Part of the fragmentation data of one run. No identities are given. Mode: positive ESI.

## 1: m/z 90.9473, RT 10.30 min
(79.0204 28)
(80.0353 12)
(87.0043 100)
(87.9841 13)
(88.0040 12)
(88.0222 35)
(89.0027 22)
(90.9474 58)

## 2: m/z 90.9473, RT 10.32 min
(79.0157 10)
(87.0049 69)
(88.0041 34)
(88.0225 100)
(90.9481 65)

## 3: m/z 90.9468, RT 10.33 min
(74.9322 7)
(79.0000 11)
(87.0043 100)
(88.0217 76)
(89.0183 8)
(90.9471 62)

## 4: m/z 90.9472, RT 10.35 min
(85.0014 10)
(86.0193 17)
(87.0044 59)
(88.0023 58)
(88.0233 100)
(89.0008 25)
(90.9472 66)

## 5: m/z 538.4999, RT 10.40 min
(247.9334 20)
(450.4286 14)
(451.4970 45)
(471.4842 15)
(498.4919 77)
(498.7461 17)
(504.7347 15)
(507.4951 100)
(508.5067 18)
(516.5011 32)

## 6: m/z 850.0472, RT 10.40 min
(167.9392 6)
(245.9341 25)
(246.9251 18)
(264.9346 6)
(319.9364 6)
(675.8997 6)
(675.9770 14)
(807.9988 100)
(809.0023 32)
(810.0099 8)

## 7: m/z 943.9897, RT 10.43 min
(268.9970 8)
(450.3535 4)
(614.3300 5)
(701.5847 5)
(752.6826 8)
(761.0120 5)
(789.7645 5)
(810.4684 5)
(922.0088 5)
(943.9879 100)

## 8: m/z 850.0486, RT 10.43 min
(193.9974 6)
(245.9357 16)
(246.9184 8)
(247.9400 7)
(248.9188 6)
(250.9109 6)
(675.9776 16)
(808.0012 100)
(809.0021 19)
(850.0373 9)

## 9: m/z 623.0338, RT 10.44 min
(204.9731 36)
(243.9418 55)
(245.9369 85)
(247.9325 50)
(287.9481 40)
(331.9502 39)
(455.9865 34)
(475.9929 37)
(540.0049 63)
(623.0350 100)

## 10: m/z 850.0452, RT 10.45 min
(236.9601 7)
(246.9200 12)
(317.9416 6)
(675.9807 13)
(676.9811 7)
(693.9894 7)
(754.7084 6)
(807.9999 100)
(809.0018 23)
(850.0450 23)

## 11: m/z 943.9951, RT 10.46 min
(342.8585 5)
(350.3832 6)
(357.9706 6)
(627.8153 8)
(682.7642 6)
(734.5285 5)
(759.1713 6)
(798.7654 6)
(922.0036 10)
(943.9892 100)

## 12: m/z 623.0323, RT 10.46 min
(243.9419 42)
(245.9373 79)
(393.9719 36)
(413.9774 33)
(455.9884 31)
(475.9896 32)
(477.9971 42)
(540.0067 72)
(558.0155 39)
(623.0346 100)

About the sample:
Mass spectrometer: maXis 4G
Sample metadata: run type: blank
Data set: AMG Bloom Attack
Keywords: bacteria, cultures, bloom
